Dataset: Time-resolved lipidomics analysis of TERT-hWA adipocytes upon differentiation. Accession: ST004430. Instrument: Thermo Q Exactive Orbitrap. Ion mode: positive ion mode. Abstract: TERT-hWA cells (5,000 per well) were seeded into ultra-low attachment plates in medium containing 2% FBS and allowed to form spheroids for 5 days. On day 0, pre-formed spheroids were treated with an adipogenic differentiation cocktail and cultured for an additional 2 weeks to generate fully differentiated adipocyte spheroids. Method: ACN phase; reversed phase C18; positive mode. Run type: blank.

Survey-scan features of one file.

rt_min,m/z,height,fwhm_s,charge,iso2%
25.08,291.1938,5.2e4,69,-,-
25.08,421.8889,4.4e4,16,-,-
25.17,346.0323,5.3e4,53,-,-
25.22,272.2225,6.5e4,257,-,-
25.22,269.0746,6.4e4,946,-,-
25.22,321.2058,6.4e4,116,-,-
25.22,406.2808,4.5e4,16,-,-
25.22,283.9734,4.3e4,29,-,-
25.30,478.9273,5.1e4,37,-,-
25.30,638.6574,4.5e4,32,-,-
25.35,289.1776,5.7e4,111,-,-
25.39,628.1938,5.2e4,100,-,-
25.39,563.8226,5.2e4,24,-,-
25.39,352.1033,4.6e4,26,-,-
25.39,334.2953,4.6e4,21,-,-
25.44,392.2289,5.5e4,124,-,-
25.57,261.1313,5.2e4,13,-,-
25.57,594.6024,4.3e4,16,-,-
25.61,310.2006,7.0e4,143,-,-
25.61,348.2022,5.2e4,93,-,-
25.61,328.2485,4.7e4,61,-,-
25.61,267.2687,4.6e4,58,-,-
25.66,297.2057,4.6e4,21,-,-
25.70,402.3583,5.5e4,16,-,-
25.70,405.2642,4.5e4,26,-,-
25.75,341.0939,5.5e4,77,-,-
25.75,316.2122,5.2e4,50,-,-
25.75,322.2229,4.3e4,26,-,-
25.79,513.3719,8.6e4,705,-,-
25.79,429.3198,6.3e4,19,-,-
25.79,279.1803,5.7e4,140,-,-
25.79,279.1943,5.2e4,11,-,-
25.79,371.8849,4.6e4,45,-,-
25.83,297.2793,6.2e4,63,-,-
25.83,329.2304,6.2e4,24,-,-
25.83,336.2384,5.4e4,21,-,-
25.83,258.2069,4.6e4,42,-,-
25.88,346.0322,5.6e4,29,-,-
25.88,288.2173,5.4e4,42,-,-
25.88,372.1366,4.5e4,16,-,-
25.92,252.0508,5.3e4,177,-,-
25.92,271.0332,5.1e4,19,-,-
25.92,322.2957,5.1e4,69,-,-
25.92,604.7909,4.9e4,13,-,-
25.92,359.8594,4.8e4,26,-,-
25.92,380.2286,4.7e4,29,-,-
25.92,344.0352,4.7e4,11,-,-
25.97,646.4601,4.8e4,29,-,-
26.01,538.1461,5.4e4,40,-,-
26.01,427.2462,5.0e4,26,-,-
26.05,362.2273,5.0e4,29,-,-
26.05,274.1716,4.9e4,45,-,-
26.05,329.2110,4.8e4,27,-,-
26.10,290.2774,4.7e4,64,-,-
26.10,364.1756,4.5e4,29,-,-
26.14,375.2143,5.2e4,53,-,-
26.14,365.1939,4.4e4,37,-,-
26.19,588.5531,5.4e4,35,-,-
26.19,304.2124,5.0e4,32,-,-
26.19,332.8402,5.0e4,43,-,-
26.23,369.2979,6.2e4,27,-,-
26.23,429.3195,5.6e4,13,-,-
26.23,323.1824,5.3e4,16,-,-
26.23,280.1758,5.0e4,24,-,-
26.23,326.2545,4.9e4,66,-,-
26.32,680.8673,6.3e4,188,-,-
26.36,360.2018,4.9e4,51,-,-
26.36,405.2644,4.9e4,21,-,-
26.36,330.2642,4.8e4,19,-,-
26.41,478.9276,5.0e4,27,-,-
26.41,292.1758,4.8e4,21,-,-
26.41,560.4237,4.8e4,40,-,-
26.45,555.4667,5.8e4,90,-,-
26.45,272.2588,5.6e4,61,-,-
26.45,563.8225,5.5e4,61,-,-
26.45,585.4506,5.1e4,43,-,-
26.45,571.4368,4.8e4,16,-,-
26.50,344.0352,5.1e4,24,-,-
26.50,399.1785,4.7e4,37,-,-
26.54,427.2462,5.1e4,40,-,-
26.59,555.1776,5.7e4,140,-,-
26.59,409.9183,5.5e4,80,-,-
26.59,524.3962,5.2e4,53,-,-
26.63,688.2014,4.9e4,53,-,-
26.63,284.2224,4.1e4,24,-,-
26.67,628.1938,5.9e4,92,-,-
26.72,352.2339,6.0e4,109,-,-
26.72,300.2172,5.5e4,37,-,-
26.72,267.2687,5.0e4,48,-,-
26.72,307.1892,4.8e4,43,-,-
26.72,273.1391,4.8e4,45,-,-
26.76,665.4615,7.3e4,336,-,-
26.76,380.2286,5.1e4,18,-,-
26.81,462.1473,6.8e4,175,-,-
26.81,371.1015,5.8e4,56,-,-
26.81,258.2068,5.0e4,32,-,-
26.85,297.2057,5.4e4,37,-,-
26.85,334.3318,4.6e4,37,-,-
26.89,268.1757,7.9e4,800,-,-
26.89,468.8157,7.8e4,1303,-,-
26.89,341.0940,6.9e4,354,-,-
26.89,355.1734,5.6e4,87,-,-
26.89,323.1825,5.5e4,24,-,-
26.89,256.1625,4.9e4,34,-,-
26.89,281.1000,4.9e4,26,-,-
26.89,307.3042,4.7e4,34,-,-
26.94,326.2545,7.1e4,63,-,-
26.94,672.5265,6.6e4,156,-,-
26.94,278.1602,6.2e4,45,-,-
26.94,594.6027,5.9e4,82,-,-
26.94,341.2672,5.1e4,18,-,-
26.94,369.2978,4.8e4,24,-,-
26.94,263.1638,4.7e4,24,-,-
26.94,468.8730,4.4e4,29,-,-
26.98,399.2502,6.9e4,931,-,-
26.98,536.8038,6.4e4,177,-,-
27.03,553.1986,8.0e4,649,-,-
27.03,338.3421,6.1e4,24,-,-
27.03,538.1461,5.6e4,55,-,-
27.03,659.5144,5.4e4,58,-,-
27.07,284.2668,1.0e5,920,-,-
27.07,316.1755,9.5e4,500,-,-
27.07,376.2335,9.0e4,734,-,-
27.07,285.2427,7.7e4,684,-,-
27.07,263.0820,6.1e4,32,-,-
27.07,391.3113,5.7e4,233,-,-
27.07,405.2642,5.4e4,53,-,-
27.11,333.3002,1.1e5,1105,-,-
27.11,774.2743,6.7e4,352,-,-
27.11,281.2111,5.5e4,40,-,-
27.11,419.3525,5.5e4,48,-,-
27.16,283.1756,6.7e4,566,-,-
27.16,272.2589,6.1e4,82,-,-
27.16,344.2068,5.9e4,53,-,-
27.20,336.2021,1.3e5,444,-,-
27.20,274.1887,8.3e4,732,-,-
27.20,267.2320,7.0e4,518,-,-
27.20,613.1840,6.6e4,294,-,-
27.20,256.1550,5.5e4,37,-,-
27.20,273.1391,5.3e4,26,-,-
27.20,289.1779,4.9e4,32,-,-
27.25,389.3466,7.7e4,768,-,-
27.25,541.4513,7.2e4,790,-,-
27.25,387.1362,6.1e4,182,-,-
27.25,390.8564,5.3e4,21,-,-
27.25,415.3168,4.9e4,34,-,-
27.29,283.1157,1.3e5,603,-,-
27.29,290.1603,1.2e5,553,-,-
27.29,351.3305,1.0e5,859,-,-
27.29,615.4882,9.8e4,638,-,-
27.29,562.5208,7.7e4,375,-,-
27.29,392.2288,7.0e4,376,-,-
27.29,626.2126,6.9e4,771,-,-
27.29,298.2460,6.3e4,188,-,-
27.29,353.2304,6.1e4,103,-,-
27.34,453.3987,9.2e4,739,-,-
27.34,463.1317,6.6e4,140,-,-
27.34,276.2620,5.1e4,90,-,-
27.34,325.2926,5.1e4,37,-,-
27.34,338.2177,5.0e4,26,-,-
27.34,415.8780,4.7e4,21,-,-
27.38,448.3510,8.1e4,625,-,-
27.38,750.5596,7.9e4,659,-,-
27.38,646.4604,6.6e4,177,-,-
27.38,418.2440,5.9e4,37,-,-
27.38,290.2775,5.2e4,13,-,-
27.42,256.2639,1.3e5,854,-,-
27.42,311.1845,8.8e4,553,-,-
27.42,321.2408,8.0e4,487,-,-
27.42,352.2340,6.4e4,135,-,-
27.42,332.8402,5.9e4,66,-,-
27.42,666.6880,5.7e4,26,-,-
27.42,286.1654,5.6e4,34,-,-
27.42,290.9527,5.1e4,16,-,-
27.47,433.3319,1.3e5,590,-,-
27.47,262.1654,1.1e5,1027,-,-
27.47,332.8973,7.8e4,264,-,-
27.47,297.2792,7.7e4,384,-,-
27.47,355.2822,6.7e4,29,-,-
27.47,524.8348,6.0e4,77,-,-
27.51,251.2007,1.3e5,641,-,-
27.51,407.2796,6.9e4,402,-,-
27.51,388.8595,6.9e4,235,-,-
27.51,670.8383,5.1e4,26,-,-
27.51,291.1940,4.5e4,19,-,-
27.56,260.1941,9.9e4,500,-,-
27.56,464.2936,7.4e4,487,-,-
27.56,305.1722,5.4e4,82,-,-
27.60,362.2168,1.3e5,849,-,-
27.60,320.8717,9.1e4,238,-,-
27.60,399.2004,8.0e4,800,-,-
27.60,311.2205,7.5e4,534,-,-
27.60,258.2069,5.7e4,24,-,-
27.64,289.9319,1.3e5,240,-,-
27.64,326.2690,9.8e4,587,-,-
27.64,379.2531,8.3e4,566,-,-
27.64,586.4537,4.5e4,37,-,-
27.69,309.2276,1.2e5,872,-,-
27.69,409.3727,9.3e4,830,-,-
27.69,400.2336,9.2e4,638,-,-
